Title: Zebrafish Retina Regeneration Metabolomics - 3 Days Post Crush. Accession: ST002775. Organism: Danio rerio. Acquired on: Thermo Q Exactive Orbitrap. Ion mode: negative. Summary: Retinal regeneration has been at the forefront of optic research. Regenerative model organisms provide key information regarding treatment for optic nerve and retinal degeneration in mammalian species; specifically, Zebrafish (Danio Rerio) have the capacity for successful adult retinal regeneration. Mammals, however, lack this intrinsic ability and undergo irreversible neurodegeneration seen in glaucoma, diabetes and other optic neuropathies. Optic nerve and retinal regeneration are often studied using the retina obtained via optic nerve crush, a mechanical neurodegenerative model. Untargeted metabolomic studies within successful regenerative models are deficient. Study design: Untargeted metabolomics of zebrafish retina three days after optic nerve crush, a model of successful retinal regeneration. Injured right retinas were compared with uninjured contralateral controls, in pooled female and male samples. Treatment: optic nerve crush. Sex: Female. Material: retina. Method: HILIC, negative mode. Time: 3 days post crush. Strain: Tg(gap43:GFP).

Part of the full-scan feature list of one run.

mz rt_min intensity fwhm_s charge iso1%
116.928 0.13 6.5e7 3 1 0
117.928 0.18 7.0e6 8 - -
116.927 0.20 6.2e7 6 - -
158.938 0.20 5.7e7 8 - -
134.046 0.20 6.9e5 10 - -
99.925 0.22 1.0e6 8 - -
116.927 0.24 6.0e7 19 - -
147.029 0.24 3.8e5 6 - -
101.060 0.27 2.0e6 20 - -
99.925 0.29 9.5e5 13 - -
132.923 0.29 7.6e5 7 - -
147.029 0.29 3.8e5 8 - -
143.107 0.36 1.9e6 9 - -
134.046 0.36 6.0e5 10 - -
158.938 0.41 5.1e7 7 - -
143.107 0.41 1.9e6 6 - -
116.927 0.48 5.2e7 3 - -
116.927 0.53 5.3e7 9 - -
158.938 0.53 5.0e7 4 - -
117.928 0.53 6.0e6 7 - -
134.046 0.53 5.5e5 4 - -
99.925 0.57 8.2e5 8 - -
265.148 0.57 7.5e5 4 - -
147.029 0.60 3.2e5 4 - -
158.938 0.62 4.9e7 4 - -
239.060 0.64 1.0e6 5 - -
134.046 0.64 5.3e5 16 - -
313.079 0.64 4.6e5 4 - -
165.040 0.64 3.4e5 7 - -
159.939 0.66 5.7e6 5 - -
99.925 0.66 8.4e5 6 - -
155.001 0.67 3.7e6 23 - -
134.894 0.67 1.7e6 9 - -
132.923 0.67 9.5e5 13 - -
116.930 0.67 3.2e5 5 - -
158.975 0.71 4.8e5 7 - -
227.202 0.73 6.6e5 5 1 13
117.928 0.80 6.1e6 7 - -
147.029 0.80 3.5e5 17 - -
159.939 0.81 5.8e6 7 - -
143.107 0.83 1.9e6 61 - -
99.925 0.83 8.8e5 14 - -
167.020 0.85 5.8e5 4 - -
158.938 0.87 5.3e7 15 - -
101.060 0.97 1.6e6 24 - -
99.925 0.97 8.7e5 4 - -
116.928 0.99 5.7e7 26 - -
158.938 0.99 5.6e7 10 - -
293.177 0.99 1.8e6 168 1 18
175.124 0.99 3.0e5 187 1 11
255.233 1.00 2.5e6 209 - -
283.265 1.00 1.8e6 184 1 18
136.891 1.00 1.1e6 20 - -
133.076 1.00 4.0e5 30 - -
147.029 1.00 2.9e5 10 - -
133.013 1.04 5.3e6 5 - -
155.001 1.09 4.2e6 25 - -
147.029 1.11 3.0e5 5 - -
101.023 1.16 3.3e5 38 - -
159.939 1.18 6.6e6 20 - -
158.937 1.18 9.7e5 26 - -
158.942 1.18 3.3e5 35 - -
147.029 1.20 3.0e5 6 - -
117.928 1.21 6.3e6 13 - -
183.934 1.25 1.0e6 38 - -
116.927 1.28 6.1e7 17 - -
117.928 1.30 6.9e6 7 - -
155.001 1.30 4.4e6 13 - -
84.008 1.30 1.6e6 53 - -
117.928 1.34 6.3e6 5 - -
133.013 1.34 5.3e6 4 - -
116.927 1.35 5.9e7 8 - -
159.939 1.37 6.8e6 10 - -
158.938 1.39 6.4e7 21 - -
155.001 1.39 4.5e6 5 - -
216.854 1.39 1.9e6 16 - -
132.923 1.39 9.7e5 43 - -
116.927 1.41 6.0e7 5 - -
114.016 1.41 3.4e6 5 1 3
99.925 1.41 1.0e6 16 - -
111.019 1.41 4.0e5 7 - -
158.938 1.46 6.6e7 4 - -
159.939 1.48 7.5e6 9 - -
117.928 1.48 7.2e6 10 - -
134.046 1.48 4.4e5 9 - -
147.029 1.48 3.1e5 85 - -
116.930 1.51 3.9e5 14 - -
134.046 1.55 4.1e5 13 - -
78.918 1.55 3.3e5 98 - -
117.928 1.56 7.2e6 4 - -
158.938 1.58 6.6e7 8 - -
136.891 1.58 7.8e5 15 - -
155.001 1.60 4.9e6 15 - -
132.922 1.63 9.6e5 5 - -
158.938 1.67 7.1e7 4 - -
117.928 1.67 6.9e6 4 - -
118.926 1.67 1.9e6 5 - -
138.019 1.67 3.3e5 20 - -
116.927 1.69 6.6e7 20 - -
136.891 1.69 1.0e6 23 - -
99.925 1.69 1.0e6 5 - -
101.023 1.72 3.1e5 6 - -
158.938 1.74 6.8e7 4 - -
114.933 1.74 3.3e6 7 - -
155.001 1.76 5.2e6 7 - -
117.928 1.81 7.5e6 7 - -
143.107 1.81 1.8e6 28 - -
84.008 1.83 1.7e6 29 - -
134.046 1.84 4.2e5 17 - -
116.927 1.86 7.0e7 9 - -
117.928 1.86 7.8e6 9 - -
99.925 1.86 1.1e6 9 - -
329.153 1.86 3.1e5 172 - -
134.894 1.88 1.7e6 4 - -
116.927 1.91 7.4e7 9 - -
155.001 1.91 5.7e6 10 - -
116.927 1.93 6.7e7 3 - -
84.008 1.96 1.7e6 8 - -
158.938 1.98 7.8e7 15 - -
138.019 1.98 3.0e5 5 - -
159.939 2.00 8.7e6 28 - -
118.926 2.00 2.2e6 30 - -
156.944 2.03 4.0e6 12 - -
117.928 2.05 8.6e6 10 - -
138.019 2.05 3.3e5 173 - -
101.023 2.05 3.2e5 16 - -
130.956 2.07 5.1e5 24 - -
134.046 2.07 4.0e5 18 - -
286.000 2.07 3.1e5 161 - -
116.927 2.09 7.1e7 4 - -
132.922 2.09 1.2e6 4 - -
158.938 2.10 8.0e7 10 - -
287.995 2.10 5.2e6 173 - -
143.107 2.10 1.8e6 14 - -
136.891 2.10 1.1e6 15 - -
130.956 2.14 5.4e5 36 - -
84.008 2.19 1.7e6 21 - -
117.928 2.21 8.5e6 9 - -
288.995 2.21 5.9e5 169 - -
129.091 2.21 4.0e5 26 - -
114.933 2.24 4.0e6 18 - -
99.925 2.24 1.2e6 10 - -
158.942 2.24 5.3e5 32 1 7
158.938 2.31 8.7e7 12 - -
116.927 2.31 7.8e7 12 1 0
159.939 2.31 9.8e6 8 - -
156.944 2.31 4.4e6 25 - -
183.934 2.31 1.4e6 48 - -
99.925 2.31 1.2e6 43 - -
116.927 2.37 7.7e7 4 1 0
132.923 2.37 1.4e6 20 - -
298.857 2.37 3.9e5 73 - -
155.001 2.38 6.3e6 27 - -
158.942 2.38 4.6e5 25 - -
82.029 2.40 3.2e5 19 - -
116.927 2.42 7.9e7 13 - -
117.928 2.42 8.6e6 6 - -
174.934 2.42 1.6e6 120 - -
135.894 2.42 4.3e5 65 - -
158.938 2.44 8.0e7 15 - -
159.939 2.44 8.9e6 7 - -
114.933 2.44 4.0e6 128 - -
143.107 2.44 1.8e6 10 - -
417.323 2.44 7.7e5 146 - -
129.055 2.44 5.6e5 18 1 8
259.865 2.44 4.0e5 72 - -
288.998 2.44 4.0e5 168 - -
256.237 2.44 4.0e5 205 - -
134.046 2.44 3.8e5 47 - -
285.888 2.44 3.7e5 143 - -
117.928 2.45 9.0e6 14 - -
118.926 2.45 2.3e6 18 - -
258.865 2.45 1.6e6 75 - -
136.891 2.45 1.3e6 10 - -
117.928 2.52 8.3e6 6 - -
132.923 2.52 1.3e6 7 - -
82.029 2.54 2.8e5 131 - -
155.001 2.58 6.6e6 12 - -
159.942 2.59 1.3e6 29 - -
214.859 2.61 4.7e5 105 - -
116.927 2.63 7.3e7 7 - -
141.016 2.63 5.7e6 92 - -
118.926 2.63 2.2e6 118 - -
256.847 2.63 1.1e6 106 - -
116.930 2.70 3.0e5 4 - -
84.008 2.73 1.8e6 77 - -
200.859 2.73 3.5e5 77 - -
117.928 2.75 7.9e6 12 - -
91.029 2.75 3.0e5 150 - -
218.852 2.75 2.6e5 83 - -
116.927 2.77 6.9e7 13 1 0
134.894 2.77 6.4e6 37 - -
216.854 2.77 4.7e6 102 - -
101.060 2.77 1.6e6 96 - -
217.854 2.77 1.1e6 94 1 7
135.894 2.77 7.0e5 28 - -
316.780 2.77 3.7e5 51 - -
178.844 2.77 3.6e5 43 - -
117.928 2.78 7.1e6 6 - -
119.034 2.78 3.9e6 80 - -
